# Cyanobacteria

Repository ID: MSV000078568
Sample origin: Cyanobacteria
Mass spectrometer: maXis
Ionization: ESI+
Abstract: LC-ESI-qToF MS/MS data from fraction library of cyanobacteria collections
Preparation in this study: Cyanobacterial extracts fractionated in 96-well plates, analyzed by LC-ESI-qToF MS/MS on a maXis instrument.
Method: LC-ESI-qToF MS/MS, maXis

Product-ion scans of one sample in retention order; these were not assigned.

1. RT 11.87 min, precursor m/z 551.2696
	481.257 100
	534.518 92
	278.282 79
	264.264 70
	549.349 67
	548.381 60
	226.951 57
	268.264 56
	254.296 53
	492.540 46
	549.708 46
	185.129 43
	345.120 43
	503.989 43
	72.077 42
	483.135 42
	160.132 40
	172.064 40
	271.156 40
	483.292 40
	130.155 39
	261.136 39
	283.267 39
	379.860 39
	518.330 39
	548.347 39
	137.106 38
	549.298 38

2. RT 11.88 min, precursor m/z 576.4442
	574.519 100
	574.425 27
	573.438 23
	302.172 20
	226.948 17
	574.054 16
	108.079 15
	346.987 15
	573.289 14
	566.400 14
	335.184 13
	362.925 13
	444.304 13
	291.253 13
	544.348 13
	311.924 12
	440.955 12
	330.849 12
	374.940 12
	515.888 12
	536.568 12
	574.255 12
	333.954 12
	508.090 12
	542.929 12
	282.314 12
	507.194 12
	254.284 11

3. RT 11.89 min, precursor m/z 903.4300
	226.950 100
	634.876 40
	362.930 40
	430.908 34
	702.859 32
	566.891 29
	158.963 17
	591.236 17
	770.858 17
	575.260 17
	901.586 15
	520.237 15
	661.304 14
	899.519 13
	248.127 12
	294.935 11
	624.294 11
	355.162 11
	460.935 11
	662.299 10
	697.557 10
	494.572 10
	900.652 10
	362.194 10
	838.584 10
	315.947 10
	379.117 10
	431.902 10

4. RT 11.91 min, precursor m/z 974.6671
	226.951 100
	838.840 51
	362.925 43
	430.919 25
	158.963 24
	566.890 22
	702.860 22
	971.771 17
	971.566 13
	294.937 13
	770.852 13
	869.294 13
	703.856 12
	971.633 11
	233.192 11
	583.460 11
	700.559 10
	969.876 10
	634.870 10
	562.520 10
	770.938 10
	880.842 9
	431.919 9
	888.916 9
	311.927 9
	907.952 9
	704.889 9
	871.360 9

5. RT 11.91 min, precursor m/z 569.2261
	362.924 100
	226.950 91
	430.909 70
	158.963 65
	294.937 34
	522.551 34
	523.556 34
	566.615 28
	184.888 24
	289.196 23
	200.956 23
	151.125 19
	503.243 19
	310.320 19
	567.333 19
	567.457 19
	529.498 18
	478.539 18
	520.583 18
	567.629 18
	76.983 18
	227.956 18
	283.318 18
	528.514 17
	301.178 16
	399.327 16
	522.582 16
	123.119 16

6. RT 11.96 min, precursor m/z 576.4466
	541.384 100
	226.951 99
	573.438 99
	254.284 97
	130.161 90
	498.905 89
	573.541 89
	156.103 82
	407.182 76
	303.071 71
	494.563 70
	324.332 67
	265.270 65
	517.266 63
	177.053 61
	200.951 61
	300.965 59
	311.929 59
	539.867 59
	301.165 58
	421.301 58
	197.975 56
	314.242 56
	371.172 56
	508.152 56
	334.330 53
	165.050 52
	239.060 52

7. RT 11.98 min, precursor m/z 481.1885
	441.301 100
	442.304 62
	469.921 61
	362.923 59
	260.935 56
	395.145 50
	109.097 48
	479.253 46
	271.315 45
	342.964 45
	479.541 44
	209.038 43
	213.204 43
	159.112 42
	478.383 42
	189.797 41
	125.130 40
	283.182 39
	278.969 38
	479.275 38
	158.964 37
	461.176 37
	479.140 37
	150.125 35
	434.919 35
	437.350 33
	479.334 33
	478.284 31

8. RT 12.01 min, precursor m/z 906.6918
	226.950 100
	904.556 31
	362.929 30
	634.873 30
	430.914 26
	903.566 25
	494.558 23
	158.963 21
	702.847 18
	662.308 16
	498.897 15
	821.624 14
	265.958 13
	228.951 13
	520.246 13
	197.980 11
	555.242 11
	606.279 11
	576.273 10
	770.848 10
	124.105 10
	902.609 10
	720.917 10
	268.960 10
	243.941 9
	522.261 9
	515.255 9
	227.950 9

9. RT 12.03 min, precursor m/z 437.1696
	434.288 100
	371.169 75
	435.212 70
	435.283 60
	301.167 57
	393.337 45
	423.332 43
	252.879 42
	435.348 40
	102.089 37
	302.979 36
	184.889 34
	300.967 34
	167.026 31
	277.186 31
	172.120 30
	232.980 30
	434.201 28
	226.949 26

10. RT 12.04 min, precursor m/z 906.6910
	226.950 100
	494.566 27
	634.875 27
	770.847 26
	903.567 23
	904.569 23
	362.921 22
	520.239 14
	566.881 14
	294.936 13
	606.283 12
	702.858 11
	492.241 11
	703.855 10
	227.950 10
	311.292 10
	661.293 9
	822.638 9
	498.897 9
	432.928 9
	488.531 9
	821.619 8
	839.824 8
	322.978 8
	460.210 8
	655.934 8
	122.980 8
	524.465 8

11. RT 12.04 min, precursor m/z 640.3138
	226.955 100
	283.265 79
	569.311 78
	265.963 66
	566.941 57
	301.167 54
	275.110 50
	554.882 49
	216.927 48
	122.097 44
	311.296 44
	557.256 44
	559.259 44
	493.557 43
	230.931 42
	271.161 42
	502.955 42
	506.093 42
	186.078 41
	212.049 41
	227.953 41
	282.318 41
	366.935 41
	570.086 41
	594.965 41
	636.356 41
	158.962 39
	520.572 39

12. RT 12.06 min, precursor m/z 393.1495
	362.193 100
	391.192 89
	289.011 59
	172.113 57
	158.963 53
	167.029 51
	313.164 49
	149.020 48
	391.285 48
	264.072 44
	226.949 43
	200.199 41
	259.065 41

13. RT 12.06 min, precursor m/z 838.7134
	226.951 100
	430.916 31
	702.866 25
	158.964 19
	362.927 19
	566.888 19
	634.881 17
	294.946 14
	771.489 13
	224.066 11
	495.561 11
	431.922 10
	770.836 10
	157.079 9
	295.224 9
	498.906 9
	293.207 8
	668.883 8
	785.847 8
	703.870 8
	808.056 8
	252.873 8
	165.083 8
	319.228 8
	524.837 8
	835.669 8
	706.849 8
	197.975 7

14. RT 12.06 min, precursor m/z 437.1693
	434.287 100
	122.095 80
	435.283 74
	300.968 66
	374.272 66
	369.969 45
	227.150 43
	185.884 39
	252.877 39
	435.226 39
	371.164 36
	372.166 36
	320.870 35
	409.339 35
	303.157 35
	317.127 35
	316.132 34
	135.004 33
	434.202 32
	435.438 32
	369.160 31
	396.404 31

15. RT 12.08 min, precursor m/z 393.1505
	158.964 100
	226.951 82
	391.186 55
	391.150 35
	323.999 34
	390.258 34
	145.097 33
	327.190 33
	391.282 32
	391.253 29
	350.272 29
	355.153 28
	390.175 28
	122.097 28
	303.126 26
	303.354 26
	123.938 25
	362.188 24
	329.234 23
	389.251 23
	391.268 23
	165.073 23
	197.978 22
	326.266 22
	175.971 22
	354.980 22
	190.087 21
	331.103 21

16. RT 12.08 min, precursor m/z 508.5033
	371.167 100
	441.295 95
	226.947 80
	439.154 71
	437.233 70
	469.326 70
	441.231 65
	382.290 60
	444.297 60
	177.164 54
	271.319 54
	342.190 54
	471.086 53
	506.685 52
	271.155 51
	505.527 51
	506.407 51
	228.228 49
	285.292 49
	493.404 49
	266.974 48
	317.917 48
	442.290 47
	463.234 47
	189.019 46
	247.185 46
	256.235 46
	437.192 46

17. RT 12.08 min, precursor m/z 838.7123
	226.950 100
	362.924 30
	634.871 19
	702.863 18
	158.964 16
	770.854 15
	566.889 15
	772.486 12
	430.913 11
	703.855 10
	265.954 9
	176.037 9
	567.885 8
	835.649 8
	559.251 8
	233.108 8
	305.159 8
	516.283 8
	793.495 8
	315.103 8
	291.248 7
	263.097 7
	384.210 7
	835.573 7
	239.229 7
	563.472 7
	700.809 7
	817.182 7

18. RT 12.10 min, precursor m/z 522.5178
	520.570 100
	270.314 85
	226.949 65
	519.313 57
	455.273 45
	455.312 45
	519.832 33
	207.980 32
	385.201 32
	395.488 32
	220.756 31
	298.359 31
	320.856 31
	121.105 30
	372.967 29
	520.495 29
	172.169 28
	227.194 28
	202.904 28
	283.164 28
	394.219 28
	507.548 28
	216.927 27
	330.846 27
	455.199 26
	503.308 26
	250.874 26
	385.237 26

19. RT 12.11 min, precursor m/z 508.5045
	506.549 100
	256.295 53
	441.285 48
	437.228 46
	371.161 44
	395.294 41
	300.991 40
	475.158 40
	319.141 40
	504.791 40
	122.092 38
	317.126 38
	189.081 37
	256.261 37
	441.173 36
	252.873 35
	297.703 35
	438.269 33
	136.108 31
	439.148 31
	471.802 31
	487.349 31
	304.967 30
	383.827 30
	442.348 30
	474.754 30
	505.518 29
	270.948 28

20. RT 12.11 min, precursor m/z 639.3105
	574.510 100
	226.949 75
	569.318 46
	439.211 35
	243.948 33
	150.132 32
	218.083 30
	255.229 30
	279.197 29
	521.476 29
	570.314 29
	534.313 29
	169.048 28
	177.102 28
	283.267 28
	255.951 27
	411.353 27
	606.886 27
	637.327 27
	233.156 27
	325.331 27
	333.948 27
	363.922 26
	497.283 26
	553.303 25
	311.289 25
	129.986 24
	270.309 24

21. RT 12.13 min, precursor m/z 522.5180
	268.301 100
	270.315 78
	330.842 73
	520.584 67
	388.841 60
	305.965 57
	329.226 56
	520.828 55
	311.302 54
	108.079 53
	442.318 52
	270.277 51
	520.316 51
	254.282 50
	283.168 48
	301.170 47
	415.228 47
	503.305 47
	452.325 46
	519.555 46
	519.823 44
	157.008 43
	300.122 43
	456.326 43
	520.417 43
	405.851 42
	408.879 42
	486.296 42

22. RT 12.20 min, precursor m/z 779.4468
	226.947 100
	523.320 69
	498.316 57
	497.304 54
	775.870 53
	777.559 49
	777.483 42
	339.287 38
	495.567 35
	776.573 33
	524.314 30
	644.923 30
	256.961 26
	538.271 26
	465.045 25
	474.928 24
	620.916 24
	138.133 23
	310.278 23
	313.275 23
	378.908 23
	455.301 23
	494.561 23
	619.455 23
	777.694 23
	205.081 22
	381.305 22
	419.358 22

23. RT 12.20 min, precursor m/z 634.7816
	226.950 100
	362.924 72
	430.911 61
	158.964 41
	294.942 17
	566.882 16
	432.920 13
	371.167 12
	358.998 12
	191.177 11
	632.560 11
	363.077 11
	434.968 11
	163.003 10
	363.933 10
	276.875 10
	345.040 10
	469.204 10
	498.897 10
	175.053 10
	436.933 10
	569.310 10
	310.320 10
	184.105 9
	199.090 9
	255.229 9
	583.634 9
	631.305 9

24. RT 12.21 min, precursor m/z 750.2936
	709.379 100
	711.379 84
	710.384 55
	712.381 28
	226.951 14
	693.346 13
	713.381 9
	227.197 8
	362.919 8
	695.337 7
	653.328 7
	747.616 7
	748.462 7
	497.310 6
	373.117 6
	209.127 6
	575.524 6
	603.476 6
	710.098 5
	197.974 5
	323.024 5
	709.274 5
	203.057 5
	747.523 5
	494.548 5
	686.605 5
	746.843 5
	747.559 5

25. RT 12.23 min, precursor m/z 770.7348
	226.950 100
	498.904 61
	158.961 35
	566.882 29
	430.915 25
	634.870 21
	108.080 20
	702.844 19
	362.922 18
	494.556 17
	767.629 13
	209.041 13
	136.044 12
	292.958 12
	767.465 12
	703.853 12
	329.151 12
	665.484 12
	255.061 11
	313.274 11
	401.937 11
	533.256 11
	767.976 11
	567.880 11
	610.721 10
	636.021 10
	160.965 10
	265.260 10

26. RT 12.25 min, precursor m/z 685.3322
	683.432 100
	447.906 12
	430.901 10
	150.128 8
	379.916 8
	226.953 7
	341.010 7
	362.926 7
	682.617 6
	265.958 6
	245.115 6
	277.101 6
	494.560 6
	155.072 6
	386.718 5
	571.414 5
	650.916 5
	619.441 5
	665.461 5
	682.469 5
	328.011 5
	440.215 5
	568.910 5
	681.440 5
	683.346 5
	373.183 4
	566.887 4
	619.397 4

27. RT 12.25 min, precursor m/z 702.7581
	226.951 100
	430.912 93
	158.963 30
	362.924 29
	663.459 20
	498.899 19
	566.888 17
	698.976 12
	351.241 10
	361.151 10
	453.210 10
	111.118 10
	149.849 10
	313.248 10
	570.339 10
	602.508 10
	621.543 10
	699.577 10
	496.937 10
	627.320 9
	699.443 9
	495.266 9
	431.903 9
	436.946 9
	313.294 9
	459.980 9
	294.930 9
	438.341 9

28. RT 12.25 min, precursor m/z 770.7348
	226.949 100
	430.912 58
	362.925 45
	634.873 33
	566.886 31
	498.906 21
	702.869 15
	108.080 15
	767.178 12
	109.081 12
	568.886 11
	200.956 11
	701.478 11
	265.963 11
	292.972 11
	295.942 11
	313.287 10
	431.957 10
	537.248 10
	566.961 10
	635.896 10
	431.921 10
	280.990 10
	430.160 10
	136.106 9
	227.972 9
	254.302 9
	422.899 9

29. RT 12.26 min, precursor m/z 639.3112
	569.312 100
	265.959 64
	158.960 56
	363.925 53
	189.055 50
	261.135 48
	122.093 47
	362.915 44
	443.249 42
	375.046 37
	140.074 36
	226.952 36
	274.135 36
	636.729 36
	145.061 36
	498.882 35
	109.100 33
	283.259 33
	355.212 33
	444.389 33
	200.060 31
	438.162 31
	637.558 31
	255.227 30
	353.332 30
	311.286 30
	529.033 30
	571.242 30

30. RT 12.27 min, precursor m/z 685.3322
	683.431 100
	429.083 11
	496.262 7
	226.950 7
	150.122 6
	430.916 6
	624.551 5
	243.119 5
	676.451 5
	634.877 5
	664.450 5
	158.965 5
	350.149 5
	391.317 5
	616.570 4
	665.474 4
	243.937 4
	585.289 4
	403.949 4
	441.248 4
	252.863 4
	497.261 4
	552.335 4
	645.418 4

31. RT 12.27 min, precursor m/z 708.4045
	495.265 100
	663.453 57
	551.326 55
	496.268 36
	664.457 32
	552.332 24
	439.201 23
	607.386 21
	226.952 11
	497.280 9
	383.135 8
	666.464 8
	608.391 8
	129.985 5
	362.924 5
	440.205 5
	553.333 4
	364.178 4
	540.938 4
	251.052 4
	296.335 4
	441.220 4
	216.917 3
	665.462 3
	315.201 3
	199.214 3
	498.276 3
	554.371 3

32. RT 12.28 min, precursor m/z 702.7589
	226.950 100
	430.914 72
	158.963 24
	498.898 22
	495.264 19
	663.449 19
	551.330 18
	294.933 15
	699.640 14
	700.378 12
	362.926 11
	566.883 11
	700.541 11
	265.966 9
	698.197 9
	129.990 9
	346.154 9
	469.917 9
	554.072 9
	143.107 9
	295.945 9
	699.002 9
	699.410 8
	294.976 8
	602.742 8
	699.592 8
	181.083 7
	433.107 7

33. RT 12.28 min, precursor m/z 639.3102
	226.957 100
	569.312 82
	229.078 78
	549.342 68
	227.957 59
	284.266 59
	401.932 58
	404.914 58
	201.103 53
	306.676 53
	446.316 53
	632.002 53
	170.087 52
	214.120 51
	296.339 51
	229.136 50
	436.939 50
	608.338 50
	636.447 50
	171.057 49
	566.870 49
	251.126 47
	301.212 47
	432.945 47
	481.267 47
	484.914 47
	108.079 45
	614.093 45

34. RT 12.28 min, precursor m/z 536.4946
	265.963 100
	284.296 97
	226.956 64
	471.788 62
	401.942 57
	108.083 53
	200.950 53
	533.669 50
	265.801 50
	496.342 50
	330.842 46
	491.248 46
	311.229 44
	362.937 43
	285.294 43
	299.054 42
	534.348 42
	430.909 41
	186.084 40
	258.290 40
	258.194 39
	504.112 39
	519.334 39
	533.300 39
	367.134 38
	401.267 38
	404.225 38
	268.311 37

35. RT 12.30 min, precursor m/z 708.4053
	495.264 100
	663.450 79
	551.326 46
	664.452 37
	496.266 33
	439.201 25
	607.389 24
	552.331 24
	608.391 9
	665.457 9
	440.203 9
	383.138 4
	553.333 4
	441.200 4
	497.271 4
	666.459 4
	609.400 3
	362.924 3
	705.129 2
	363.172 2
	705.422 2

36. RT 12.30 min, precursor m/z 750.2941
	709.376 100
	711.376 45
	710.381 43
	712.377 20
	693.345 6
	685.433 5
	694.351 5
	713.381 4
	695.341 3

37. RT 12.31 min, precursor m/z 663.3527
	495.265 100
	439.199 86
	607.390 45
	496.264 33
	383.138 31
	440.210 31
	608.395 28
	551.322 23
	362.918 17
	304.269 16
	552.329 13
	303.268 13
	661.470 13
	335.283 11
	304.303 11
	659.535 10
	661.561 10
	661.382 10
	90.976 10
	518.503 9
	441.297 9
	430.914 9
	463.882 9
	283.260 9
	383.187 9
	328.078 9
	334.284 8
	497.277 8

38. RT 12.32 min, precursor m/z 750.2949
	709.380 100
	711.378 43
	710.383 40
	712.381 15
	685.434 6
	693.349 3
	713.382 3

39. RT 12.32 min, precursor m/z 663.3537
	495.264 100
	439.202 40
	496.268 28
	551.325 23
	607.391 23
	383.138 22
	440.207 20
	226.946 12
	304.271 11
	608.385 11
	362.927 11
	495.328 8
	334.290 8
	333.274 7
	307.111 7
	661.479 6
	336.285 6
	441.207 6
	125.105 6
	159.119 6
	430.909 6
	270.983 6
	440.295 6
	528.894 6
	497.271 5
	578.516 5
	249.184 5
	643.624 5

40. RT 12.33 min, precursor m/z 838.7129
	173.079 100
	226.950 42
	566.889 29
	702.854 15
	176.138 13
	362.924 13
	634.869 12
	174.080 10
	175.122 10
	685.427 9
	294.935 8
	227.948 7
	158.963 7
	430.912 6
	174.128 6
	107.097 5
	686.454 5
	566.959 5
	771.482 5
	773.821 4
	295.110 4
	703.865 4
	564.933 4
	373.970 4
	177.137 4
	298.920 4
	363.964 4
	420.903 4

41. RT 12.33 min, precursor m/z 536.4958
	265.961 100
	226.948 62
	284.301 56
	129.987 49
	533.361 43
	401.190 39
	520.139 39
	256.262 35
	534.597 33
	534.547 32
	281.092 30
	296.343 30
	504.112 30
	288.973 29
	494.525 28
	522.212 28
	300.059 28
	299.066 27
	201.071 26
	243.134 25
	296.914 25
	472.783 25
	276.818 24
	318.789 24
	401.932 24
	519.134 24
	158.964 23
	301.056 23

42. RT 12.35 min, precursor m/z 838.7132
	173.078 100
	226.951 67
	566.891 26
	430.913 20
	178.161 16
	158.962 14
	227.951 14
	362.923 14
	567.888 14
	702.852 13
	634.872 12
	174.083 11
	498.898 10
	175.123 10
	771.479 10
	772.488 9
	173.132 9
	685.432 8
	171.070 8
	326.783 8
	378.924 7
	770.852 7
	581.454 7
	469.911 7
	505.820 7
	173.108 7
	176.147 7
	581.022 7

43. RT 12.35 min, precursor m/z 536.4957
	283.051 100
	265.958 80
	284.291 77
	430.196 72
	533.361 61
	134.018 60
	493.562 60
	301.071 59
	291.104 58
	270.322 55
	503.104 55
	173.074 53
	235.862 52
	250.178 52
	256.259 52
	371.198 52
	522.517 52
	282.057 51
	175.027 50
	223.059 50
	341.200 50
	465.161 50
	534.611 50
	470.200 48
	471.271 48
	495.520 48
	149.044 47
	226.945 47

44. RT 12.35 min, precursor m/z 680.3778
	663.452 100
	495.263 65
	664.454 46
	551.323 25
	496.269 21
	439.203 20
	607.389 12
	665.460 11
	552.328 10
	440.206 6
	497.269 5
	666.475 5
	608.393 5
	553.341 5
	383.138 4
	305.154 3
	381.139 3
	474.940 3
	275.166 3
	678.493 3
	195.869 3
	496.332 3
	631.407 3
	226.955 3
	542.948 3
	613.331 3
	147.117 3
	678.439 3

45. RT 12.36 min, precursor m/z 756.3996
	712.379 100
	711.377 98
	713.384 36
	685.435 30
	686.440 14
	696.357 10
	695.346 9
	94.064 9
	714.382 8
	753.404 6
	687.444 6
	710.379 5
	473.143 4
	753.492 4
	712.466 4
	523.224 4
	697.352 3
	655.312 3
	752.418 3
	656.331 3
	115.116 3
	620.401 3
	211.114 3
	524.247 3
	362.961 3
	573.264 3
	216.927 3
	426.252 3

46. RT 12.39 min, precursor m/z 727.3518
	685.436 100
	686.438 47
	687.441 14
	688.440 2

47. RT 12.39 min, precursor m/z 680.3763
	495.266 100
	663.454 53
	664.457 48
	551.328 47
	496.267 33
	439.204 24
	607.388 20
	226.948 18
	552.329 16
	678.442 15
	440.204 14
	608.389 14
	158.963 13
	327.078 13
	270.976 11
	180.893 10
	613.341 9
	665.540 9
	436.954 9
	363.935 8
	383.148 8
	614.338 8
	268.960 8
	589.316 8
	203.094 8
	269.006 8
	616.562 8
	257.099 8

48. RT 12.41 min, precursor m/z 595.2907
	525.287 100
	593.633 67
	226.952 60
	133.087 45
	578.559 43
	592.631 42
	435.205 40
	562.389 39
	510.274 37
	529.812 37
	362.929 37
	492.554 37
	287.201 36
	265.974 35
	575.459 35
	389.945 34
	534.558 34
	214.112 33
	494.574 33
	339.006 33
	481.910 33
	511.309 33
	507.290 30
	534.641 30
	253.066 29
	555.449 29
	591.889 29
	172.991 29

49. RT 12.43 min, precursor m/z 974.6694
	226.949 100
	838.836 33
	702.864 28
	362.918 24
	227.956 22
	770.845 16
	315.221 15
	401.937 14
	498.902 13
	441.299 12
	971.569 12
	906.825 12
	430.914 11
	971.654 10
	333.955 9
	286.308 9
	233.999 9
	311.293 9
	904.610 9
	266.962 9
	771.861 9
	467.956 8
	499.904 8
	806.670 8
	246.760 8
	412.828 8
	456.853 8
	877.707 8

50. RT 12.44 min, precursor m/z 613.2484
	611.423 100
	226.953 81
	283.259 80
	270.980 55
	189.123 44
	481.263 42
	569.883 42
	611.633 40
	610.646 39
	344.140 37
	611.325 37
	406.955 36
	444.276 36
	582.900 35
	232.143 34
	111.043 33
	583.854 32
	474.487 31
	525.191 31
	362.919 30
	593.817 30
	566.894 30
	572.998 29
	609.439 29
	610.376 29
	611.592 29
	613.256 29
	270.313 28

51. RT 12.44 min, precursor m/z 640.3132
	294.940 100
	371.159 80
	436.946 72
	637.359 69
	159.967 66
	227.143 66
	638.687 65
	207.138 64
	312.291 64
	637.454 64
	156.082 63
	569.310 63
	232.992 61
	234.005 60
	572.327 60
	502.970 57
	637.412 57
	502.006 55
	507.147 54
	569.109 54
	637.578 54
	571.347 53
	591.187 53
	429.364 52
	515.826 52
	121.088 51
	586.369 51
	638.322 51

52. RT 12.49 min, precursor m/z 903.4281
	226.950 100
	362.926 45
	634.872 40
	702.858 22
	158.961 21
	770.843 14
	498.897 13
	566.880 12
	430.912 12
	704.887 11
	899.714 10
	703.866 9
	245.141 9
	901.243 9
	318.130 8
	771.867 8
	243.938 8
	311.936 8
	294.934 8
	164.922 8
	747.836 8
	757.855 7
	838.837 7
	688.042 7
	604.009 7
	606.295 7
	265.962 7
	344.971 7

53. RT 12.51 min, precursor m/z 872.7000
	226.951 100
	362.924 34
	430.909 30
	566.885 28
	158.965 23
	265.962 15
	830.283 15
	869.691 15
	498.898 12
	702.864 12
	834.821 12
	644.529 11
	869.578 11
	870.804 11
	455.314 11
	593.462 11
	832.280 11
	441.265 10
	563.525 10
	870.553 10
	227.962 10
	364.918 10
	486.975 10
	838.849 10
	441.298 10
	788.535 10
	172.112 10
	534.267 10

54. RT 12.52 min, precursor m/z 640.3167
	226.949 100
	158.966 63
	283.266 58
	570.326 57
	472.896 45
	575.114 45
	569.296 40
	301.160 39
	200.953 38
	90.976 37
	107.972 35
	358.007 35
	532.870 35
	283.295 33
	362.925 33
	436.999 33
	637.645 32
	123.097 30
	544.981 30
	572.502 30
	637.557 30
	371.178 30
	447.898 30
	189.087 29
	257.083 29
	638.813 29
	245.112 28
	420.230 28
